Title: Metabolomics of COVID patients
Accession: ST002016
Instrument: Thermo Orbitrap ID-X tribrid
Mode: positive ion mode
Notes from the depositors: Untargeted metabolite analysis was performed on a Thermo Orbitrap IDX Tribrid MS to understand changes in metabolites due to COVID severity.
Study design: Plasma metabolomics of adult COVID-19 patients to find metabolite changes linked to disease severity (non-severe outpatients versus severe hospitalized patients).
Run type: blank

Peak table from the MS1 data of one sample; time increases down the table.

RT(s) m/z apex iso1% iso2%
668 130.065 4.6e5 - -
668 415.237 4.2e5 - -
668 259.206 3.4e5 - -
668 122.068 4.6e5 - -
668 311.277 3.9e5 - -
668 381.307 3.8e5 - -
668 212.209 3.7e5 - -
668 251.198 2.6e5 - -
669 411.278 6.3e5 - -
669 333.278 4.6e5 - -
669 402.329 4.1e5 - -
669 270.251 3.9e5 - -
669 108.056 3.0e5 - -
669 118.955 3.0e5 - -
669 368.267 2.9e5 - -
669 397.226 2.7e5 - -
669 265.085 2.7e5 - -
669 107.086 2.5e5 - -
669 326.259 2.3e5 - -
669 75.026 3.0e6 - -
669 343.293 7.9e5 - -
669 363.269 6.3e5 - -
669 339.326 6.2e5 - -
669 109.049 4.6e5 - -
669 441.319 3.9e5 - -
669 207.159 3.5e5 - -
669 429.262 3.0e5 - -
669 333.204 2.7e5 - -
669 329.287 2.5e5 - -
669 429.271 1.6e6 28 -
669 425.214 4.3e5 - -
669 215.089 4.2e5 - -
669 271.206 3.2e5 - -
669 187.133 2.9e5 - -
670 457.265 6.6e5 - -
670 463.339 4.6e5 - -
670 332.207 3.3e5 - -
670 393.316 2.9e5 - -
670 383.286 2.7e5 - -
670 235.169 2.7e5 - -
670 205.086 5.9e5 - -
670 267.232 5.7e5 - -
670 380.267 5.5e5 - -
670 130.965 5.3e5 - -
670 73.014 4.3e5 - -
670 249.185 3.4e5 - -
671 337.255 6.8e5 - -
671 357.309 6.1e5 - -
671 241.029 5.4e5 - -
671 279.231 4.8e5 - -
671 383.204 4.3e5 - -
671 270.279 4.0e5 - -
671 150.027 2.8e5 - -
671 315.039 1.1e6 - -
671 379.282 8.6e5 - -
671 328.321 7.7e5 29 -
671 253.068 6.7e5 - -
671 183.063 5.7e5 - -
671 281.136 4.3e5 - -
671 310.296 4.2e5 - -
671 230.966 4.0e5 - -
671 183.101 3.7e5 - -
671 323.183 3.3e5 - -
671 378.248 2.5e5 - -
671 219.174 2.4e5 - -
671 410.277 2.4e5 - -
671 376.233 2.3e5 - -
671 443.286 5.8e5 - -
671 195.099 4.7e5 - -
671 141.091 4.6e5 - -
671 217.105 3.4e5 - -
671 351.178 3.4e5 - -
671 299.061 3.0e5 - -
671 361.235 3.0e5 - -
671 76.026 2.6e5 - -
672 339.287 6.8e5 - -
672 404.264 3.5e5 - -
672 388.360 3.4e5 - -
672 323.226 2.8e5 - -
672 141.073 2.2e5 - -
672 343.293 7.3e5 - -
672 169.086 6.0e5 - -
672 179.106 3.5e5 - -
672 279.102 2.4e5 - -
673 303.289 2.2e6 21 -
673 325.303 6.8e5 - -
673 183.101 4.1e5 - -
673 455.225 3.5e5 - -
673 191.068 3.0e5 - -
673 418.280 2.6e5 - -
673 71.086 2.6e5 - -
673 281.172 2.3e5 - -
673 112.112 5.8e5 - -
673 163.075 5.5e5 - -
673 363.253 4.9e5 - -
673 428.258 4.7e5 - -
673 261.131 3.2e5 - -
673 411.307 3.0e5 - -
673 383.167 2.5e5 - -
673 254.256 2.5e5 - -
673 309.167 2.4e5 - -
673 383.312 2.4e5 - -
673 444.289 2.3e5 - -
673 407.332 2.2e5 - -
673 73.065 1.2e6 - -
673 193.195 3.7e5 - -
673 144.138 3.6e5 - -
673 139.112 3.3e5 - -
673 137.133 3.0e5 - -
673 251.089 2.3e5 - -
674 354.337 5.3e5 - -
674 413.215 4.3e5 - -
674 327.142 4.0e5 - -
674 310.301 2.0e6 - -
674 241.105 3.8e5 - -
674 225.073 3.7e5 - -
674 177.091 2.6e5 - -
674 179.106 2.6e5 - -
675 318.124 9.4e5 - -
675 369.231 6.8e5 - -
675 385.235 5.2e5 - -
675 523.420 4.9e5 - -
675 417.336 4.4e5 - -
675 417.321 4.0e5 - -
675 589.428 3.5e5 - -
675 355.339 2.9e5 - -
675 393.316 2.8e5 - -
675 385.183 2.8e5 - -
675 427.255 1.7e6 - -
675 382.319 1.3e6 - -
675 169.086 6.0e5 - -
675 546.406 4.4e5 - -
675 205.086 3.6e5 - -
675 257.247 3.5e5 - -
675 177.055 3.1e5 - -
675 303.230 2.8e5 - -
675 403.321 2.8e5 - -
675 234.922 2.7e5 - -
675 445.277 2.5e5 - -
675 413.178 2.5e5 - -
675 102.970 7.2e5 - -
675 103.007 5.3e5 - -
675 183.101 3.8e5 - -
675 94.065 2.6e5 - -
675 280.139 2.6e5 - -
675 657.603 2.6e5 - -
675 465.298 2.5e5 - -
675 311.304 2.3e5 - -
675 355.319 2.3e5 - -
676 496.421 5.9e5 - -
676 214.918 5.7e5 - -
676 130.965 4.3e5 - -
676 540.447 3.9e5 - -
676 325.309 3.5e5 - -
676 488.330 2.6e5 - -
676 267.157 2.4e5 - -
676 322.244 2.3e5 - -
676 501.376 2.0e6 25 -
676 545.402 9.6e5 - -
676 99.044 4.2e5 - -
676 443.315 3.8e5 - -
676 150.027 3.5e5 - -
676 100.112 2.3e5 - -
676 297.167 2.2e5 - -
677 70.981 2.3e6 - -
677 325.304 8.3e5 - -
677 479.394 7.5e5 - -
677 193.195 3.2e5 - -
677 332.331 2.9e5 - -
677 457.350 2.0e6 30 -
677 435.368 8.3e5 - -
677 343.293 7.3e5 - -
677 100.076 4.9e5 - -
677 303.980 2.7e5 - -
677 365.193 2.7e5 - -
677 259.190 2.6e5 - -
677 87.081 3.2e6 - -
677 413.324 2.6e6 25 -
677 197.078 7.1e5 - -
677 295.115 4.9e5 - -
677 279.120 2.8e5 - -
677 162.991 2.8e5 - -
677 407.332 2.4e5 - -
677 351.251 2.3e5 - -
678 285.095 2.9e6 - -
678 241.141 5.4e5 - -
678 207.159 3.6e5 - -
678 171.138 3.5e5 - -
678 223.130 2.8e5 - -
678 408.368 2.7e5 - -
678 391.342 8.5e5 35 -
678 179.106 3.4e5 - -
678 452.394 3.3e5 - -
678 94.065 3.1e5 - -
678 303.105 3.0e5 - -
678 201.148 2.7e5 - -
679 271.115 7.4e5 - -
679 248.113 4.1e5 - -
679 320.233 3.7e5 - -
679 378.248 3.7e5 - -
